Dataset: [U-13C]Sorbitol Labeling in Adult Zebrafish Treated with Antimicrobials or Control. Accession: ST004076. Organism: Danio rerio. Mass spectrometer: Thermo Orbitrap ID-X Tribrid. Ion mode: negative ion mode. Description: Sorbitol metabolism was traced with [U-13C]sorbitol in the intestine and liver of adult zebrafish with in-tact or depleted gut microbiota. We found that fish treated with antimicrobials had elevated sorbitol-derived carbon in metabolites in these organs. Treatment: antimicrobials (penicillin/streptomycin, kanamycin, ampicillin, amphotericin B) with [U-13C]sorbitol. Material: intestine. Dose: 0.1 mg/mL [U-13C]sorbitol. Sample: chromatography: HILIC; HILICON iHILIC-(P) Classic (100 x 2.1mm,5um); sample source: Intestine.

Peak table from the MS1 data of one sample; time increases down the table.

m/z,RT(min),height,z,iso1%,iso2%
101.024,5.61,9.9e4,1,3,-
147.030,5.61,6.5e3,-,-,-
221.087,5.61,5.5e3,1,25,-
257.062,5.61,4.8e3,-,-,-
160.061,5.63,9.2e3,-,-,-
385.110,5.64,5.5e3,-,-,-
102.056,5.65,5.0e4,-,-,-
104.021,5.65,1.8e4,-,-,-
165.038,5.65,7.0e3,-,-,-
187.109,5.66,2.2e4,-,-,-
105.017,5.67,6.5e4,-,-,-
100.040,5.68,9.0e3,-,-,-
71.014,5.68,4.0e3,-,-,-
307.113,5.69,7.8e4,1,10,-
75.009,5.69,1.7e4,-,-,-
239.059,5.69,4.6e3,-,-,-
146.046,5.70,4.4e4,1,3,-
189.040,5.70,4.2e4,1,4,-
73.030,5.70,3.7e4,-,-,-
160.935,5.70,6.2e3,-,-,-
180.059,5.70,5.1e3,1,15,-
159.066,5.70,4.3e3,-,-,-
151.061,5.71,1.9e4,-,-,-
101.061,5.71,7.4e3,-,-,-
156.998,5.71,4.4e3,-,-,-
132.868,5.72,9.0e3,-,-,-
116.929,5.72,4.1e3,-,-,-
120.035,5.73,2.1e4,-,-,-
202.072,5.73,5.2e3,-,-,-
89.026,5.73,4.3e3,-,-,-
121.031,5.74,1.4e5,-,-,-
202.119,5.74,1.1e4,1,12,-
118.993,5.74,8.0e3,-,-,-
101.024,5.75,7.7e4,-,-,-
134.866,5.75,4.4e3,-,-,-
94.981,5.77,6.0e4,-,-,-
73.029,5.77,4.9e4,-,-,-
123.902,5.78,6.2e4,-,-,-
114.936,5.78,1.6e4,-,-,-
270.101,5.78,1.5e4,-,-,-
264.145,5.78,6.5e3,-,-,-
141.019,5.78,6.4e3,-,-,-
259.070,5.78,4.0e3,-,-,-
125.900,5.79,2.6e4,-,-,-
371.266,5.79,5.3e3,1,29,-
138.987,5.79,5.2e3,-,-,-
142.051,5.79,5.1e3,-,-,-
166.054,5.79,4.0e3,-,-,-
120.038,5.80,2.7e4,-,-,-
116.928,5.80,5.8e3,-,-,-
169.098,5.80,5.3e3,-,-,-
121.031,5.81,1.3e5,1,1,3
146.025,5.81,7.2e3,-,-,-
157.123,5.82,2.7e4,-,-,-
259.068,5.82,4.4e3,-,-,-
96.970,5.83,1.1e4,-,-,-
243.009,5.83,7.6e3,-,-,-
174.956,5.84,2.1e4,-,-,-
271.064,5.84,1.4e4,-,-,-
88.004,5.84,4.8e3,-,-,-
156.001,5.87,7.4e3,-,-,-
148.062,5.88,2.7e4,1,6,-
147.030,5.89,9.9e3,1,6,-
76.970,5.89,4.6e3,-,-,-
244.130,5.89,4.5e3,-,-,-
256.060,5.90,8.1e4,1,3,19
215.082,5.90,1.6e4,1,7,-
131.035,5.90,8.3e3,-,-,-
230.046,5.91,5.4e3,-,-,-
173.009,5.91,5.0e3,-,-,-
228.993,5.91,4.8e3,-,-,-
255.233,5.93,3.6e4,-,-,-
141.020,5.93,8.3e3,-,-,-
300.009,5.93,7.6e3,-,-,-
151.043,5.93,5.7e3,-,-,-
146.966,5.94,4.5e4,-,-,-
204.086,5.96,3.3e4,-,-,-
302.006,5.96,7.8e3,1,13,-
203.088,5.96,6.0e3,-,-,-
353.162,5.96,5.0e3,2,39,-
119.947,5.96,4.1e3,-,-,-
150.056,5.97,4.9e3,-,-,-
148.048,5.98,6.9e3,-,-,-
253.093,6.03,3.0e4,1,8,-
146.966,6.04,6.2e4,-,-,-
146.082,6.04,4.0e4,1,4,-
158.061,6.04,1.1e4,-,-,-
193.071,6.04,1.0e4,1,10,-
87.003,6.04,4.8e3,-,-,-
178.815,6.06,5.4e3,-,-,-
196.073,6.08,1.5e5,1,4,-
121.031,6.09,6.6e4,-,-,-
123.902,6.09,5.4e4,-,-,-
171.066,6.10,4.9e3,-,-,-
214.065,6.12,4.5e3,1,18,-
73.030,6.13,3.0e4,-,-,-
125.900,6.13,2.0e4,-,-,-
141.020,6.14,8.4e3,-,-,-
111.020,6.14,4.6e3,-,-,-
157.037,6.16,2.6e4,-,-,-
